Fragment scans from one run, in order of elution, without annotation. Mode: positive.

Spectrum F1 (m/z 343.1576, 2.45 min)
(105.0310 513)
(115.9564 374)
(163.0760 999)
(170.0692 226)
(211.0608 217)
(285.2671 261)
(305.0594 252)
(328.2613 200)

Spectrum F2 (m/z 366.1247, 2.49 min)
(209.0329 527)
(233.0764 291)
(239.8678 672)
(243.0906 636)
(263.9771 109)
(282.9590 672)
(298.8893 545)
(322.2167 999)
(323.2536 200)
(340.6694 109)

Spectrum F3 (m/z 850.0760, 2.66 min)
(433.2257 255)
(451.2942 397)
(454.5218 213)
(501.2102 177)
(555.7174 283)
(595.8951 326)
(684.0898 333)
(688.0779 255)
(776.5912 369)
(807.6229 227)
(807.9902 999)
(808.9777 213)
(809.0179 482)
(812.5910 227)

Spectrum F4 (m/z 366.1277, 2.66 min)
(173.9533 839)
(179.0220 819)
(210.1076 400)
(228.8899 519)
(230.0688 719)
(248.8528 619)
(265.9339 120)
(287.7904 120)
(336.8120 799)
(362.3889 440)
(363.8415 240)
(366.1315 999)

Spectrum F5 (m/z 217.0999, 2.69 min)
(135.0582 429)
(187.1220 367)
(210.9595 47)
(215.0816 289)
(215.1107 242)
(217.1020 999)

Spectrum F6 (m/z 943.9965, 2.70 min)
(194.0876 142)
(239.0887 138)
(255.1276 126)
(329.8211 170)
(449.7652 154)
(719.9578 75)
(744.9235 91)
(757.5632 182)
(834.9786 95)
(855.0779 138)
(879.9625 126)
(929.6855 158)
(943.9848 592)
(944.0029 999)

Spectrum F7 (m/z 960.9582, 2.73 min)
(467.1605 343)
(501.5717 514)
(540.8885 557)
(676.8167 457)
(690.8328 657)
(698.4022 599)
(709.8203 528)
(767.1694 514)
(820.5828 785)
(838.3063 428)
(872.1101 442)
(937.0737 457)
(958.0081 500)
(960.9662 999)

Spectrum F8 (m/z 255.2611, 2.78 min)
(121.0959 845)
(149.1278 692)
(154.0977 826)
(197.0183 346)
(203.0422 634)
(210.9336 845)
(211.9726 730)
(214.1137 787)
(230.1625 423)
(230.8363 365)
(236.9484 903)
(236.9943 999)
(253.2584 576)

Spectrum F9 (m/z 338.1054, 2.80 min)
(113.9632 555)
(126.8731 833)
(171.8570 703)
(207.1065 703)
(256.2190 851)
(274.9676 999)
(277.2065 592)
(293.0410 574)
(323.1927 666)

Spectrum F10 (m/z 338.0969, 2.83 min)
(165.8980 767)
(190.0685 303)
(234.2568 446)
(245.1866 285)
(261.9341 821)
(267.0125 696)
(319.2723 482)
(331.2139 357)
(335.6733 999)
(336.2242 785)

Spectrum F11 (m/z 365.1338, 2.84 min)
(117.1252 52)
(153.0740 90)
(162.8004 150)
(204.1269 31)
(264.0580 132)
(267.9566 49)
(365.1340 999)

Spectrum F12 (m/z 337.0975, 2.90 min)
(116.0143 999)
(245.0278 325)
(311.1593 929)
(317.1210 790)
(324.3712 534)
(335.1195 766)
(335.1960 650)
(335.2252 418)

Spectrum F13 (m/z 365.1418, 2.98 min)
(145.0533 200)
(158.0762 179)
(266.0606 112)
(309.2838 175)
(323.2251 150)
(345.2215 129)
(349.9377 137)
(356.6566 142)
(363.0145 196)
(365.1364 999)

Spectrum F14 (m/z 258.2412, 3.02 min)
(139.0966 560)
(195.0093 999)
(213.0753 424)
(219.2053 333)
(239.1563 515)
(241.1025 651)

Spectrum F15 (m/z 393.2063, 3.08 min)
(113.0642 340)
(149.0233 999)
(151.0298 259)
(195.0650 303)
(223.0293 311)
(261.1297 244)
(266.2134 259)
(295.2020 340)
(313.1710 274)
(314.1686 303)
(327.1627 481)
(329.1746 318)
(360.4331 303)
(393.2109 696)

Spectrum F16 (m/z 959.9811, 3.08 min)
(241.1212 260)
(376.8297 369)
(422.9027 319)
(447.9185 210)
(484.8070 210)
(490.2872 311)
(511.0707 327)
(514.9025 210)
(549.0615 243)
(610.8817 336)
(738.7170 218)
(758.8241 269)
(957.9766 260)
(959.9800 999)

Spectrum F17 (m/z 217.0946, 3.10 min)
(113.9612 999)
(140.9147 918)
(163.0953 944)
(177.0066 999)
(210.2694 162)

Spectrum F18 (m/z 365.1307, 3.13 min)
(116.8798 49)
(251.1218 119)
(276.8455 148)
(300.1604 53)
(323.2215 169)
(349.3534 210)
(363.1888 152)
(363.4014 90)
(365.1361 999)

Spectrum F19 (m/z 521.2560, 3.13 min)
(250.7750 325)
(279.1286 357)
(360.2628 317)
(389.9230 325)
(456.2337 300)
(498.4901 414)
(501.0036 625)
(507.4950 366)
(507.9973 309)
(509.7978 382)
(510.0000 487)
(510.0632 374)
(518.9748 325)
(521.2600 999)

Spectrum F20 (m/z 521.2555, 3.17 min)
(182.0411 426)
(209.1594 389)
(238.1046 518)
(331.2174 555)
(338.1062 527)
(373.1214 537)
(442.1278 453)
(468.0895 518)
(489.4759 389)
(498.5178 444)
(507.4993 472)
(510.4761 416)
(510.9799 481)
(521.2550 999)

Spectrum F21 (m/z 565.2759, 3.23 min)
(227.0508 203)
(238.0495 193)
(241.9654 224)
(257.7090 260)
(305.3480 208)
(337.1207 281)
(421.6712 193)
(448.9338 208)
(483.5321 265)
(523.0862 198)
(533.5118 343)
(537.0022 198)
(556.7925 208)
(565.2816 999)

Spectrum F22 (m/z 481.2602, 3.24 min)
(213.9593 85)
(214.0671 186)
(214.2651 181)
(251.0744 170)
(356.3935 32)
(373.0525 223)
(389.1255 207)
(426.4174 42)
(435.8646 165)
(436.8874 159)
(463.3051 186)
(478.2379 186)
(479.2351 159)
(481.2629 999)

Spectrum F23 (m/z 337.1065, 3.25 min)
(183.1304 545)
(212.1958 300)
(224.1034 472)
(243.0348 136)
(258.8637 300)
(263.0112 272)
(319.6851 427)
(335.1850 354)
(337.1020 999)

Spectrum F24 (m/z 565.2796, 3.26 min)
(158.9809 177)
(173.0830 188)
(177.1098 146)
(304.1599 215)
(318.9134 211)
(357.9282 207)
(365.1222 188)
(447.4044 173)
(465.4025 204)
(479.1089 181)
(521.3853 154)
(547.3416 150)
(548.3245 165)
(565.2849 999)

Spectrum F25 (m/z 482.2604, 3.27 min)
(118.1399 471)
(246.9789 584)
(248.8435 113)
(267.1005 735)
(294.8394 603)
(343.1058 471)
(371.9309 999)
(479.4793 754)
(482.2551 980)

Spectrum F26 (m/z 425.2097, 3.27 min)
(107.9675 628)
(251.1281 642)
(349.9564 528)
(355.8715 385)
(365.1907 999)
(373.2025 542)
(393.1998 514)
(399.9616 385)
(415.2182 757)
(416.2165 813)
(423.1194 542)
(423.1972 528)

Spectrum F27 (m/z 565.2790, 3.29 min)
(94.0997 79)
(168.0147 77)
(195.1344 87)
(266.9998 91)
(279.2285 83)
(365.1223 85)
(389.0394 100)
(449.2589 104)
(475.5825 95)
(494.9830 89)
(549.1686 83)
(563.1268 79)
(563.5764 81)
(565.2816 999)

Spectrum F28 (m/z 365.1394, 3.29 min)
(193.9269 126)
(235.0223 130)
(235.1016 139)
(279.1653 107)
(322.2634 161)
(343.7588 89)
(360.2630 82)
(361.0492 183)
(363.1388 107)
(365.1344 999)

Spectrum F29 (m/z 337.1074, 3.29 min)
(149.0161 158)
(158.9583 252)
(167.0074 189)
(219.9073 273)
(256.2192 158)
(260.1239 216)
(277.2067 210)
(278.2050 195)
(305.0944 221)
(308.7626 168)
(331.2179 163)
(337.1048 999)

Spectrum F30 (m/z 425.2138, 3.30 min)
(181.0946 242)
(191.8868 184)
(218.1076 235)
(295.1882 220)
(295.3352 250)
(307.1071 316)
(311.1313 250)
(320.8821 330)
(341.8720 220)
(385.3892 191)
(387.2239 478)
(387.9723 287)
(411.3745 353)
(425.2159 999)

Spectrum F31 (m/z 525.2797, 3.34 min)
(251.2478 217)
(261.1294 236)
(292.9149 199)
(293.2147 248)
(305.1845 285)
(331.2103 236)
(375.2043 211)
(376.0839 285)
(410.1880 236)
(413.2574 230)
(422.5052 279)
(458.7579 310)
(490.8023 304)
(525.2817 999)

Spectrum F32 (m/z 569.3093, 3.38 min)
(314.1573 245)
(354.8953 123)
(374.9341 131)
(399.1374 127)
(454.7886 197)
(468.2701 105)
(482.7308 88)
(493.7650 245)
(525.9891 166)
(552.5308 166)
(561.9274 149)
(566.2716 175)
(567.3080 210)
(569.3151 999)

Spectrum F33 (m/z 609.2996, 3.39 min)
(249.8330 111)
(267.1554 228)
(281.1335 160)
(283.0289 142)
(286.9736 247)
(327.1187 253)
(426.9306 234)
(434.9170 191)
(514.8922 179)
(517.0532 111)
(526.2905 166)
(548.9343 154)
(591.3713 259)
(609.3029 999)

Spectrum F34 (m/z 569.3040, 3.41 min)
(249.9653 491)
(255.9099 379)
(302.1634 250)
(366.1380 258)
(377.1575 293)
(455.8889 344)
(458.8728 405)
(479.9016 181)
(499.7762 198)
(522.0803 146)
(554.0246 215)
(567.3334 327)
(569.3108 999)

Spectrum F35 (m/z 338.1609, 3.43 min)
(90.9143 132)
(130.9998 140)
(162.8996 127)
(169.8020 156)
(257.2428 132)
(268.7914 177)
(313.1990 148)
(314.2213 193)
(327.1568 238)
(327.1805 238)
(335.1632 238)
(336.1346 177)
(336.3777 152)
(338.1628 999)

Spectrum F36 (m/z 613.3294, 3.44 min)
(140.9100 859)
(153.0519 519)
(337.0972 559)
(359.2172 739)
(472.9210 439)
(481.1194 799)
(511.0344 739)
(551.6713 799)
(557.1450 420)
(574.7823 719)
(576.8599 899)
(608.1689 999)
(610.3206 459)
(611.3248 799)

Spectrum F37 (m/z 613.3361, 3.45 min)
(151.1055 257)
(239.1440 213)
(282.9221 228)
(404.7283 228)
(405.3492 242)
(419.2062 323)
(433.0891 235)
(479.2438 198)
(565.9551 220)
(577.3425 235)
(593.3727 279)
(611.3451 360)
(611.8058 367)
(613.3390 999)

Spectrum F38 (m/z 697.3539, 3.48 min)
(298.2051 147)
(313.1603 162)
(327.1697 159)
(333.3766 159)
(362.9236 136)
(373.8411 173)
(442.0739 136)
(459.1932 181)
(476.2858 195)
(523.0591 136)
(563.1936 136)
(607.2564 147)
(608.3310 199)
(697.3601 999)

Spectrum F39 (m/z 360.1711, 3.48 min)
(99.0458 132)
(197.1134 132)
(221.1368 152)
(241.1273 141)
(243.1156 138)
(247.0488 135)
(274.1433 129)
(319.1640 138)
(323.1679 146)
(333.2167 123)
(343.1575 121)
(349.1871 350)
(349.2196 152)
(360.1745 999)

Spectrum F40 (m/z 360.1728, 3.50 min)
(163.0724 225)
(219.2113 177)
(220.1317 197)
(241.0439 136)
(241.1304 180)
(260.0598 144)
(276.2101 173)
(295.1369 329)
(301.0198 144)
(349.1751 377)
(350.1874 237)
(357.6715 245)
(358.2259 193)
(360.1692 999)

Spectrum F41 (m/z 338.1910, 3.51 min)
(75.0741 999)
(140.0678 709)
(142.9468 628)
(219.1141 918)
(222.9787 548)
(225.1058 741)
(241.1366 822)
(247.1417 483)
(263.0059 741)
(291.1194 854)
(306.0861 661)
(329.1805 982)
(329.7055 515)
(336.2100 725)

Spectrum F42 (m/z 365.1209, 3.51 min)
(121.1069 548)
(137.0573 534)
(220.0726 520)
(231.1511 575)
(264.0970 561)
(278.0059 698)
(283.0228 589)
(286.8090 520)
(324.0560 534)
(337.1960 520)
(338.2458 835)
(341.2393 548)
(362.6848 726)
(363.1797 999)

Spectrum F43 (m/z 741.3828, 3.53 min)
(92.0584 188)
(208.9466 163)
(252.1668 188)
(331.1706 237)
(376.0531 218)
(400.8975 124)
(453.2159 247)
(516.1808 183)
(565.0937 173)
(601.9120 158)
(603.2067 153)
(647.0260 208)
(723.2455 188)
(741.3818 999)

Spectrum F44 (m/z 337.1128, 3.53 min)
(175.8433 133)
(183.9825 688)
(188.0980 866)
(239.0116 822)
(267.1558 999)
(297.0615 888)
(331.2177 444)
(335.2068 777)
(335.2651 688)

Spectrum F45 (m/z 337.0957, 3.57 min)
(167.0381 725)
(220.8081 686)
(226.0979 353)
(244.9964 549)
(258.1179 372)
(258.1403 313)
(264.0060 803)
(287.1120 470)
(317.2163 529)
(331.8697 333)
(335.1175 999)
(335.1701 392)
(335.2326 843)

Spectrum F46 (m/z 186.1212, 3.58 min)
(100.9303 548)
(104.9507 596)
(142.9918 822)
(145.1083 677)
(163.1103 999)
(164.9788 677)
(184.1066 709)

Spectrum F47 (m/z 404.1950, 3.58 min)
(129.0230 236)
(140.0040 221)
(224.0644 245)
(228.2879 245)
(239.1561 292)
(272.1495 231)
(274.1627 221)
(307.1747 221)
(307.6720 250)
(362.2144 231)
(393.1954 405)
(401.1642 250)
(401.7105 420)
(404.1995 999)

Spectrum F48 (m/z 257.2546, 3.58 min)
(78.8823 362)
(103.0792 999)
(158.9706 706)
(173.9795 517)
(200.8471 964)
(202.9966 826)
(204.1353 465)
(213.0634 637)
(217.0387 826)
(220.2347 482)
(224.1479 758)
(254.1776 844)
(255.1717 758)
(255.2671 689)

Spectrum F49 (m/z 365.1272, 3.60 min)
(157.0692 182)
(185.1073 164)
(203.0563 204)
(304.2534 222)
(314.7576 191)
(365.1320 999)

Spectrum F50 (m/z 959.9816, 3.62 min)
(476.0816 418)
(513.2640 418)
(531.9456 395)
(678.8996 302)
(693.8648 325)
(758.0892 310)
(759.1691 240)
(779.4786 271)
(782.7996 325)
(786.9370 302)
(818.6281 263)
(887.1269 256)
(958.0017 256)
(959.9839 999)

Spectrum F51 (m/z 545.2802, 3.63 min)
(225.0490 277)
(300.0777 307)
(311.2015 265)
(413.2536 277)
(480.4779 307)
(489.4808 277)
(490.0005 331)
(498.4917 289)
(498.9984 349)
(503.9859 307)
(504.3837 289)
(525.5063 271)
(527.0314 379)
(545.2865 999)

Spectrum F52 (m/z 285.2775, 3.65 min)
(91.0416 96)
(95.1024 222)
(107.1048 429)
(112.9965 326)
(130.9953 385)
(183.1063 348)
(184.0988 252)
(237.1844 333)
(247.2480 303)
(261.0363 400)
(262.9967 326)
(283.1600 303)
(285.2768 999)

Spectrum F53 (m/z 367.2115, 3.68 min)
(145.0989 290)
(219.0610 255)
(243.1001 234)
(253.1351 241)
(255.2930 191)
(272.0416 439)
(283.1433 198)
(307.0269 262)
(361.2534 241)
(364.9322 411)
(365.1396 999)

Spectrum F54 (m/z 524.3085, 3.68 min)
(133.0834 796)
(213.1335 846)
(223.0233 880)
(231.1087 711)
(239.1460 812)
(340.0822 762)
(389.8839 745)
(471.2692 880)
(480.4824 999)
(482.0849 796)
(503.6019 711)
(521.5853 711)
(521.7991 931)
(522.7498 711)

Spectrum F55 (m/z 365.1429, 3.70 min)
(80.0588 714)
(132.8791 107)
(193.0796 981)
(211.0667 981)
(214.2419 999)
(226.7691 535)
(235.8529 107)
(249.0005 571)
(298.9961 339)
(302.0669 749)
(363.1940 892)

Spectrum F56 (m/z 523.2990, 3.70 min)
(365.1261 349)
(376.9917 357)
(410.4585 373)
(489.4798 444)
(498.4828 412)
(498.5183 349)
(498.9834 349)
(500.2485 357)
(501.2328 365)
(507.4906 333)
(509.9821 357)
(521.1899 357)
(521.2853 389)
(523.2985 999)

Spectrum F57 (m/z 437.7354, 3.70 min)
(127.9943 391)
(139.0661 471)
(157.1392 391)
(167.0743 356)
(217.1152 356)
(255.1562 586)
(274.1366 586)
(296.1498 505)
(393.2082 414)
(415.7132 379)
(417.2039 368)
(434.7643 540)
(435.7442 586)
(437.7401 999)

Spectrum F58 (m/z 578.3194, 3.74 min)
(204.9724 241)
(262.1339 241)
(281.1238 219)
(338.0551 290)
(349.6807 210)
(366.1419 187)
(459.2483 196)
(483.8471 196)
(535.4949 290)
(547.7092 268)
(550.9746 236)
(575.2687 232)
(575.8322 214)
(578.3200 999)

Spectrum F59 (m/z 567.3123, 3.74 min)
(181.0918 644)
(263.0756 561)
(307.6896 602)
(391.2326 616)
(405.2289 684)
(419.2265 561)
(431.1816 753)
(470.2582 644)
(499.0914 630)
(525.1866 602)
(536.3151 698)
(556.7935 602)
(556.8299 999)
(563.7837 644)

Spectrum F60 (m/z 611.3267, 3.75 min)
(203.1924 347)
(377.9737 347)
(408.9313 425)
(492.7974 460)
(499.4961 290)
(504.7857 298)
(521.2441 290)
(544.3048 220)
(547.1364 361)
(600.3600 227)
(600.8331 390)
(609.3301 347)
(609.8188 333)
(611.3269 999)

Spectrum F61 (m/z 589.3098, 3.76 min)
(143.0133 197)
(209.0789 187)
(385.1310 202)
(407.0057 211)
(481.2631 192)
(572.0562 216)
(578.3088 202)
(578.3949 197)
(578.8137 456)
(579.8271 235)
(583.9752 230)
(586.3320 288)
(586.8401 254)
(589.3062 999)

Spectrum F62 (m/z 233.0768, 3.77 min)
(192.9854 230)
(200.0526 288)
(201.0391 345)
(209.8538 144)
(212.0914 374)
(218.0927 273)
(231.1145 216)
(233.0766 999)

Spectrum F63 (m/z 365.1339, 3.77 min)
(106.0383 251)
(107.0820 157)
(155.1569 123)
(156.1434 197)
(181.0837 231)
(183.1491 778)
(184.1526 290)
(201.0476 182)
(205.1348 236)
(237.1505 103)
(248.0747 113)
(305.2540 177)
(323.2356 167)
(365.1367 999)

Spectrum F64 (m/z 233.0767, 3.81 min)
(77.9817 77)
(114.9620 150)
(143.1539 19)
(147.0160 19)
(160.8813 51)
(183.9908 147)
(216.1543 96)
(228.9624 195)
(229.8426 99)
(231.0693 144)
(233.0760 999)

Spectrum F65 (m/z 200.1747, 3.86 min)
(86.0601 229)
(156.1360 751)
(157.1368 280)
(165.1351 165)
(176.8981 210)
(176.9828 216)
(183.1500 999)
(184.1609 248)
(186.0727 64)

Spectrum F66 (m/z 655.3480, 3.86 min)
(137.0619 200)
(267.1494 164)
(274.9678 171)
(290.1319 150)
(337.1046 197)
(421.2261 182)
(457.8891 164)
(462.0895 204)
(644.3478 233)
(652.8508 372)
(652.8831 160)
(653.2025 182)
(653.3911 292)
(655.3513 999)

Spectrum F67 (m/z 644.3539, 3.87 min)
(248.0937 823)
(287.1428 979)
(341.2356 744)
(349.1825 764)
(366.0661 803)
(370.9605 784)
(393.6697 803)
(507.3114 999)
(629.1785 744)
(640.8646 823)
(641.3010 882)
(641.3331 901)
(641.8871 764)
(642.3832 862)

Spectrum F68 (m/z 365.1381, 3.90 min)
(160.9494 138)
(183.1575 165)
(188.9726 161)
(214.9154 150)
(221.1042 236)
(223.2254 110)
(249.2864 169)
(271.0969 126)
(301.0024 110)
(309.1719 260)
(309.2104 138)
(338.6997 193)
(344.7188 150)
(365.1360 999)

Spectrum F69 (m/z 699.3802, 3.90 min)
(171.1039 180)
(267.1624 180)
(270.1441 201)
(417.0860 165)
(529.4330 165)
(547.2719 165)
(626.3260 225)
(688.3796 209)
(695.8533 217)
(696.3572 205)
(696.7986 173)
(696.8892 253)
(697.4032 389)
(699.3784 999)

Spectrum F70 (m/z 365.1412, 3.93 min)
(254.7142 999)
(321.1956 250)

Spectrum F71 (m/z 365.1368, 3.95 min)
(109.0996 596)
(150.9342 826)
(193.8990 672)
(233.0764 672)
(237.2578 711)
(243.1030 596)
(322.9817 999)
(341.2390 788)
(341.4045 576)
(346.8838 615)
(361.0792 826)
(363.1129 826)
(363.1774 615)
(363.2267 692)

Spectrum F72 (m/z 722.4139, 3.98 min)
(309.1930 711)
(383.0523 999)
(402.9448 769)
(435.9521 691)
(437.1082 730)
(473.0814 865)
(589.8489 711)
(618.0255 672)
(642.6647 826)
(694.6885 691)
(710.4197 749)
(718.9064 769)
(719.4252 807)
(719.9794 730)

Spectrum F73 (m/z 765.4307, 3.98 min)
(245.1276 493)
(365.1338 629)
(616.8040 507)
(617.2885 547)
(695.1869 534)
(707.5368 520)
(726.8369 739)
(728.3669 698)
(762.3796 602)
(762.9133 507)
(762.9545 944)
(763.4379 999)
(763.7279 520)
(763.9205 712)

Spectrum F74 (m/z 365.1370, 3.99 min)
(135.0585 114)
(175.8804 87)
(205.1351 116)
(243.1002 107)
(264.1295 69)
(266.0219 72)
(280.1506 76)
(291.1331 69)
(328.9183 74)
(343.1614 69)
(344.9667 101)
(358.9271 105)
(363.1817 105)
(365.1343 999)

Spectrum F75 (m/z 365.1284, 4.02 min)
(128.9871 950)
(160.9268 789)
(183.1657 854)
(195.1040 999)
(250.9454 709)
(272.0253 661)
(281.1676 822)
(285.1027 822)
(286.2936 693)
(286.8260 644)
(311.2439 741)
(341.2395 693)
(353.1960 661)
(363.2652 838)

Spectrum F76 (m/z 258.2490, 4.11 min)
(141.1558 713)
(145.1228 696)
(149.0185 767)
(151.0004 857)
(177.1178 607)
(193.1598 678)
(207.1696 553)
(215.0846 749)
(220.1641 589)
(229.0165 589)
(233.0522 678)
(245.0465 999)
(256.0598 642)
(258.2525 821)

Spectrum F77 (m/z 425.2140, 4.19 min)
(145.0150 252)
(173.9666 211)
(218.1429 268)
(223.0560 196)
(247.2418 180)
(286.1016 144)
(341.1842 211)
(353.1884 180)
(381.9235 175)
(405.9628 160)
(407.2873 227)
(412.7522 252)
(422.2317 366)
(425.2129 999)

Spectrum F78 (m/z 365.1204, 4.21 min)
(174.9973 704)
(193.8799 754)
(222.1414 819)
(229.0770 622)
(237.1785 655)
(265.1332 655)
(275.1561 639)
(275.2122 573)
(288.0171 590)
(294.0780 672)
(294.9593 639)
(300.7817 999)
(337.9532 639)
(363.2310 491)

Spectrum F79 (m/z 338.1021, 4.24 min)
(145.8815 450)
(209.1136 387)
(225.1176 324)
(228.0927 378)
(251.1218 243)
(266.1158 216)
(277.0409 243)
(277.2198 441)
(295.2086 603)
(299.0201 531)
(318.2136 234)
(321.1968 315)
(322.0203 306)
(338.1065 999)

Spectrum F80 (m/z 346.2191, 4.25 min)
(102.0554 230)
(109.0560 119)
(116.0765 111)
(121.1157 164)
(139.9571 111)
(191.9171 156)
(230.1385 386)
(231.0602 116)
(231.1440 240)
(232.1500 116)
(233.0765 219)
(241.9594 148)
(264.7054 116)
(346.2214 999)

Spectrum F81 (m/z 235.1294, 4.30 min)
(192.8139 296)
(198.1876 296)
(219.0223 288)
(233.0781 999)
(235.1288 432)

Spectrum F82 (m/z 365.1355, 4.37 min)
(105.0323 100)
(208.0010 114)
(242.2223 94)
(243.1028 103)
(251.1657 80)
(268.0900 89)
(287.0716 118)
(304.2637 89)
(305.8558 87)
(327.9510 96)
(345.0659 116)
(345.2397 105)
(363.2118 80)
(365.1357 999)

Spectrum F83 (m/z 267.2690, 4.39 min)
(109.0975 688)
(168.9057 786)
(179.1418 917)
(213.1390 770)
(226.1433 737)
(247.9680 999)
(248.0088 606)
(248.9845 557)
(249.0662 688)
(251.1720 704)
(259.9952 573)
(265.1360 622)
(265.1651 704)
(265.2170 524)

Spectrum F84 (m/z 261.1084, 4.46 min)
(116.0464 157)
(120.9776 160)
(123.1149 208)
(135.0583 222)
(151.0076 139)
(166.9798 142)
(177.1601 146)
(178.1178 135)
(207.0235 190)
(219.1110 164)
(221.2729 150)
(242.9696 175)
(250.1449 135)
(261.1082 999)

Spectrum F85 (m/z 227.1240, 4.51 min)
(105.1282 159)
(124.0086 152)
(145.9703 177)
(165.8082 46)
(170.8383 159)
(206.9518 131)
(211.9841 124)
(227.1244 999)

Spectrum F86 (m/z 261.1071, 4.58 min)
(77.9605 72)
(103.9459 60)
(111.0834 72)
(113.9823 87)
(130.9997 64)
(169.1359 66)
(176.0385 89)
(195.8493 72)
(197.0461 112)
(224.1717 91)
(236.2379 99)
(253.1315 66)
(259.0557 68)
(261.1093 999)

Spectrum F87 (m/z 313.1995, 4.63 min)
(83.9462 264)
(99.0537 323)
(105.0366 257)
(149.0259 309)
(149.0580 999)
(151.0640 301)
(183.1656 294)
(185.9805 338)
(229.0950 294)
(231.0603 367)
(249.2237 353)
(275.0339 250)
(276.1474 382)
(295.2293 279)

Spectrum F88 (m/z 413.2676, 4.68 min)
(191.0606 444)
(204.0816 259)
(220.9061 333)
(296.9622 444)
(307.1037 166)
(307.2502 148)
(321.1461 379)
(371.3593 379)
(406.9700 351)
(411.3624 389)
(413.2658 999)

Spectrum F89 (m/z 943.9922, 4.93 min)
(492.8774 65)
(633.3691 99)
(642.7151 95)
(656.0541 190)
(727.8190 117)
(772.8525 95)
(862.4972 121)
(864.1113 112)
(889.7374 112)
(890.0283 169)
(939.5977 91)
(940.5009 138)
(943.9988 999)

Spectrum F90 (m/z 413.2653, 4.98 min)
(212.8749 324)
(249.1136 305)
(253.1287 453)
(277.9262 250)
(301.1337 278)
(302.7661 527)
(335.1852 324)
(368.9889 342)
(369.1265 361)
(375.0620 287)
(383.8161 435)
(385.6666 500)
(411.3198 370)
(413.2668 999)

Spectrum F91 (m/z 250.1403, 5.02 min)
(99.9869 980)
(131.0865 660)
(134.9682 302)
(159.9813 603)
(183.0256 980)
(193.9796 848)
(209.9436 660)
(223.9397 905)
(227.9606 942)
(229.9922 999)
(233.7851 245)
(234.0134 660)
(239.1134 509)
(248.1816 584)

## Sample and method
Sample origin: Homo sapiens
MS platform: maXis
Study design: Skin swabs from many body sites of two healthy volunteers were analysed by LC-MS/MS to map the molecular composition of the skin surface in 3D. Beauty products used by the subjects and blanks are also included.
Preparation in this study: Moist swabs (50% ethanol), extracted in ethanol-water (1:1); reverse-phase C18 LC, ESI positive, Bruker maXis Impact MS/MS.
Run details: material: skin swab; clinical group: healthy; extract: ethanol-water (1:1); method: electrospray ionization (positive), C18 reverse phase, maXis Impact
Dataset: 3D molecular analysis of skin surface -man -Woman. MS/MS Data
